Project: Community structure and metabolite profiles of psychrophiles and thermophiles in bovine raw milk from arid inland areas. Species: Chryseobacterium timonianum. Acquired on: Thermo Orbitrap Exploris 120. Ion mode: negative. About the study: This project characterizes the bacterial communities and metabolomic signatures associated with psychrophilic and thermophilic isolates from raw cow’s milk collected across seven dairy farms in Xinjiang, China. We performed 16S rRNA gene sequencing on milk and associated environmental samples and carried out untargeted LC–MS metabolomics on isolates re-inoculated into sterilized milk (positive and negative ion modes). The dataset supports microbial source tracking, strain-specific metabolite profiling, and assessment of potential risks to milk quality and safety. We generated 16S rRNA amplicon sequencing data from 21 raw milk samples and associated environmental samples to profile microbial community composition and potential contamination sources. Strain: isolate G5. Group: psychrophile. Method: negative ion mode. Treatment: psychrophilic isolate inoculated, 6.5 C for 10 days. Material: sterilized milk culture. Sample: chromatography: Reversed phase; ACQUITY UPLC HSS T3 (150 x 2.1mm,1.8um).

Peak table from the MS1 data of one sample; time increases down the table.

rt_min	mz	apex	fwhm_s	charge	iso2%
1.75	126.0310	1.3e4	13	-	-
1.75	271.8969	1.2e4	87	-	-
1.75	239.8716	7.5e4	110	-	-
1.75	371.9980	5.5e4	4	-	-
1.75	424.9883	3.4e4	10	1	-
1.75	198.9543	3.2e4	86	-	-
1.75	159.0301	2.6e4	92	-	-
1.75	395.9782	2.3e4	6	-	-
1.75	347.9596	1.6e4	7	-	-
1.76	145.0508	7.3e4	88	-	-
1.76	210.9319	7.2e4	58	-	-
1.76	235.9538	3.7e4	77	-	-
1.76	297.9583	2.8e4	3	-	-
1.76	181.0063	2.2e4	5	-	-
1.76	373.9947	2.1e4	4	-	-
1.76	317.8487	1.9e4	29	-	-
1.77	129.0559	1.5e5	4	-	-
1.77	122.0249	4.7e4	35	-	-
1.77	312.0134	3.8e4	5	-	-
1.77	253.9684	1.9e4	4	-	-
1.77	314.0103	1.8e4	5	-	-
1.77	238.0836	1.4e4	12	-	-
1.77	117.9288	1.4e5	2	-	-
1.77	143.9158	1.2e5	2	-	-
1.77	173.0378	1.6e4	11	-	-
1.77	162.0561	1.5e4	5	-	-
1.78	327.9909	4.0e4	6	-	-
1.78	209.9344	2.1e4	39	-	-
1.78	349.0071	1.5e4	5	-	-
1.78	111.0202	5.9e4	22	-	-
1.79	238.8703	1.1e5	115	-	-
1.79	192.0597	3.1e4	53	1	-
1.79	380.0008	2.1e4	5	-	-
1.79	129.0195	4.5e4	94	-	-
1.82	143.9158	1.1e5	7	-	-
1.83	274.8810	7.2e4	115	-	-
1.83	196.0109	2.2e4	6	-	-
1.83	393.9138	1.3e4	7	-	-
1.84	175.0496	3.0e4	69	-	-
1.84	195.9117	1.9e4	6	-	-
